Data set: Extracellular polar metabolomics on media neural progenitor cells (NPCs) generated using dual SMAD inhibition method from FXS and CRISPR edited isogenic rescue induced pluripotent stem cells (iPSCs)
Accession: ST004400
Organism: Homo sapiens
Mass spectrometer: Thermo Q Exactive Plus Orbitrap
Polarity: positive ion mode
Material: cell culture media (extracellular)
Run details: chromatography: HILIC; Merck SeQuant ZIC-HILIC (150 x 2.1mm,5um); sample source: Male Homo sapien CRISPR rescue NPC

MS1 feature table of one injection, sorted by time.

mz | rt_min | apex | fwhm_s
188.176 | 7.10 | 8.9e4 | 17
103.123 | 7.10 | 8.8e4 | 21
188.139 | 7.10 | 8.2e4 | 17
210.133 | 7.10 | 8.1e4 | 19
182.085 | 7.10 | 7.6e4 | 11
161.071 | 7.10 | 7.0e4 | 13
200.068 | 7.12 | 5.1e5 | 14
128.953 | 7.12 | 2.7e5 | 17
87.044 | 7.12 | 2.5e5 | 19
223.165 | 7.12 | 1.9e5 | 86
160.133 | 7.12 | 1.9e5 | 13
148.042 | 7.12 | 1.4e5 | 16
279.093 | 7.12 | 1.3e5 | 123
85.029 | 7.12 | 1.2e5 | 13
249.108 | 7.12 | 1.1e5 | 13
187.144 | 7.12 | 1.1e5 | 96
157.170 | 7.12 | 8.7e4 | 17
278.903 | 7.12 | 7.4e4 | 14
189.113 | 7.12 | 6.1e4 | 29
133.105 | 7.12 | 6.0e4 | 14
113.071 | 7.15 | 3.8e5 | 113
185.164 | 7.15 | 1.3e5 | 16
183.160 | 7.15 | 1.3e5 | 59
210.112 | 7.15 | 9.7e4 | 41
180.129 | 7.15 | 9.4e4 | 16
167.101 | 7.15 | 8.1e4 | 17
116.118 | 7.15 | 7.7e4 | 14
106.099 | 7.15 | 7.0e4 | 23
160.062 | 7.15 | 7.0e4 | 20
207.017 | 7.15 | 6.0e4 | 41
156.991 | 7.15 | 5.7e4 | 17
162.125 | 7.17 | 3.3e5 | 13
162.097 | 7.17 | 2.9e5 | 7
118.091 | 7.17 | 1.3e5 | 11
237.196 | 7.17 | 1.2e5 | 29
163.144 | 7.17 | 9.1e4 | 21
146.165 | 7.19 | 3.4e5 | 71
188.035 | 7.19 | 2.4e5 | 10
162.131 | 7.19 | 2.3e5 | 16
314.084 | 7.19 | 1.1e5 | 10
200.139 | 7.19 | 8.8e4 | 7
240.180 | 7.19 | 7.2e4 | 29
147.022 | 7.22 | 1.8e5 | 11
274.091 | 7.22 | 1.4e5 | 17
91.095 | 7.22 | 8.8e4 | 27
89.072 | 7.22 | 7.1e4 | 36
209.128 | 7.22 | 6.3e4 | 17
172.144 | 7.22 | 4.7e4 | 13
102.128 | 7.24 | 4.8e5 | 96
101.108 | 7.24 | 2.7e5 | 98
149.026 | 7.24 | 2.1e5 | 16
416.373 | 7.24 | 1.5e5 | 39
210.017 | 7.24 | 9.0e4 | 9
176.139 | 7.24 | 7.6e4 | 17
144.102 | 7.27 | 4.1e5 | 37
116.107 | 7.27 | 2.6e5 | 51
428.275 | 7.27 | 1.7e5 | 17
248.233 | 7.27 | 9.5e4 | 41
114.128 | 7.27 | 8.3e4 | 20
126.091 | 7.27 | 7.2e4 | 36
149.107 | 7.27 | 6.2e4 | 14
108.045 | 7.27 | 6.1e4 | 20
178.086 | 7.27 | 5.9e4 | 26
283.069 | 7.27 | 5.0e4 | 11
247.128 | 7.29 | 2.4e5 | 14
284.196 | 7.29 | 2.0e5 | 16
124.042 | 7.29 | 8.4e4 | 13
122.096 | 7.29 | 7.3e4 | 27
154.053 | 7.29 | 5.6e4 | 16
190.050 | 7.29 | 5.3e4 | 16
150.077 | 7.31 | 2.9e5 | 19
80.948 | 7.31 | 1.4e5 | 30
224.139 | 7.31 | 7.1e4 | 9
292.035 | 7.31 | 6.0e4 | 10
147.055 | 7.31 | 5.4e4 | 13
339.263 | 7.34 | 8.9e4 | 11
126.077 | 7.34 | 6.8e4 | 24
167.093 | 7.36 | 1.2e5 | 97
277.082 | 7.36 | 1.2e5 | 7
87.056 | 7.36 | 6.3e4 | 26
226.107 | 7.36 | 5.4e4 | 11
117.066 | 7.36 | 5.1e4 | 16
102.128 | 7.39 | 5.2e5 | 26
161.165 | 7.39 | 2.4e5 | 50
118.082 | 7.39 | 1.8e5 | 61
118.083 | 7.39 | 1.7e5 | 16
333.168 | 7.39 | 1.1e5 | 11
181.061 | 7.39 | 1.0e5 | 9
328.105 | 7.39 | 9.3e4 | 9
319.093 | 7.39 | 8.4e4 | 7
207.097 | 7.39 | 8.0e4 | 24
365.206 | 7.39 | 7.9e4 | 30
452.880 | 7.39 | 5.5e4 | 14
250.988 | 7.39 | 5.2e4 | 9
248.169 | 7.39 | 4.7e4 | 10
239.139 | 7.41 | 5.1e5 | 39
297.111 | 7.41 | 2.8e5 | 11
284.163 | 7.41 | 2.1e5 | 11
189.087 | 7.41 | 2.0e5 | 21
140.082 | 7.41 | 1.9e5 | 96
172.060 | 7.41 | 1.7e5 | 21
126.066 | 7.41 | 1.1e5 | 36
220.133 | 7.41 | 7.7e4 | 24
71.061 | 7.41 | 7.1e4 | 33
400.244 | 7.41 | 7.0e4 | 10
123.044 | 7.41 | 5.5e4 | 11
122.060 | 7.41 | 5.3e4 | 19
220.108 | 7.41 | 4.7e4 | 9
380.165 | 7.43 | 2.9e5 | 10
213.094 | 7.43 | 2.1e5 | 21
161.071 | 7.43 | 5.0e4 | 14
189.123 | 7.46 | 4.9e5 | 21
241.101 | 7.46 | 2.5e5 | 19
200.007 | 7.46 | 8.8e4 | 19
136.067 | 7.46 | 6.3e4 | 13
177.139 | 7.46 | 4.7e4 | 11
212.104 | 7.48 | 2.1e5 | 19
297.159 | 7.48 | 1.3e5 | 23
360.179 | 7.48 | 1.2e5 | 27
215.102 | 7.48 | 8.6e4 | 27
156.984 | 7.50 | 3.6e5 | 20
214.099 | 7.50 | 2.8e5 | 21
152.057 | 7.50 | 1.3e5 | 21
158.981 | 7.50 | 1.2e5 | 19
246.097 | 7.50 | 1.1e5 | 14
719.057 | 7.50 | 8.2e4 | 6
212.111 | 7.50 | 7.6e4 | 13
177.066 | 7.50 | 5.3e4 | 7
158.154 | 7.53 | 3.9e5 | 26
713.066 | 7.53 | 3.7e5 | 9
338.049 | 7.53 | 3.6e5 | 9
499.056 | 7.53 | 3.0e5 | 9
711.068 | 7.53 | 3.0e5 | 9
446.053 | 7.53 | 3.0e5 | 9
340.047 | 7.53 | 2.9e5 | 9
715.062 | 7.53 | 2.9e5 | 9
444.056 | 7.53 | 2.6e5 | 9
501.053 | 7.53 | 2.4e5 | 9
198.010 | 7.53 | 2.3e5 | 19
448.050 | 7.53 | 2.2e5 | 9
497.059 | 7.53 | 2.1e5 | 9
179.040 | 7.53 | 2.1e5 | 9
183.086 | 7.53 | 2.1e5 | 9
285.046 | 7.53 | 2.1e5 | 7
177.043 | 7.53 | 2.0e5 | 9
336.052 | 7.53 | 2.0e5 | 9
165.076 | 7.53 | 2.0e5 | 10
717.059 | 7.53 | 1.8e5 | 9
709.072 | 7.53 | 1.6e5 | 9
129.055 | 7.53 | 1.6e5 | 13
304.086 | 7.53 | 1.4e5 | 10
283.049 | 7.53 | 1.4e5 | 7
204.123 | 7.53 | 1.3e5 | 67
287.044 | 7.53 | 1.3e5 | 6
393.050 | 7.53 | 1.2e5 | 9
503.050 | 7.53 | 1.1e5 | 7
342.043 | 7.53 | 1.1e5 | 7
287.060 | 7.53 | 1.1e5 | 10
391.053 | 7.53 | 1.0e5 | 7
285.137 | 7.53 | 1.0e5 | 14
495.062 | 7.53 | 9.0e4 | 6
442.059 | 7.53 | 7.7e4 | 9
395.047 | 7.53 | 6.9e4 | 6
309.041 | 7.53 | 6.2e4 | 11
212.084 | 7.55 | 2.6e5 | 20
222.116 | 7.55 | 1.3e5 | 30
147.065 | 7.55 | 1.2e5 | 11
161.096 | 7.55 | 7.5e4 | 37
99.044 | 7.55 | 6.0e4 | 7
223.074 | 7.58 | 1.4e5 | 21
212.109 | 7.58 | 1.0e5 | 17
270.148 | 7.58 | 7.7e4 | 17
154.072 | 7.58 | 6.1e4 | 10
252.107 | 7.60 | 4.0e5 | 13
137.046 | 7.60 | 3.3e5 | 26
212.105 | 7.60 | 2.8e5 | 17
147.076 | 7.60 | 1.9e5 | 13
138.055 | 7.60 | 1.0e5 | 27
219.097 | 7.60 | 8.8e4 | 13
240.142 | 7.60 | 8.3e4 | 27
182.033 | 7.60 | 8.1e4 | 23
188.092 | 7.60 | 7.6e4 | 30
157.061 | 7.60 | 7.0e4 | 17
156.065 | 7.60 | 6.9e4 | 7
174.102 | 7.60 | 6.5e4 | 10
174.087 | 7.62 | 2.8e5 | 11
187.108 | 7.62 | 2.7e5 | 91
150.077 | 7.62 | 2.5e5 | 27
381.150 | 7.62 | 1.7e5 | 14
118.083 | 7.62 | 1.6e5 | 7
209.092 | 7.62 | 1.2e5 | 24
182.085 | 7.62 | 1.0e5 | 21
184.108 | 7.62 | 8.5e4 | 41
479.191 | 7.62 | 8.4e4 | 17
203.102 | 7.62 | 8.2e4 | 27
348.070 | 7.62 | 8.2e4 | 17
156.149 | 7.62 | 8.0e4 | 7
241.032 | 7.62 | 7.2e4 | 17
178.114 | 7.62 | 6.3e4 | 16
205.097 | 7.62 | 5.5e4 | 16
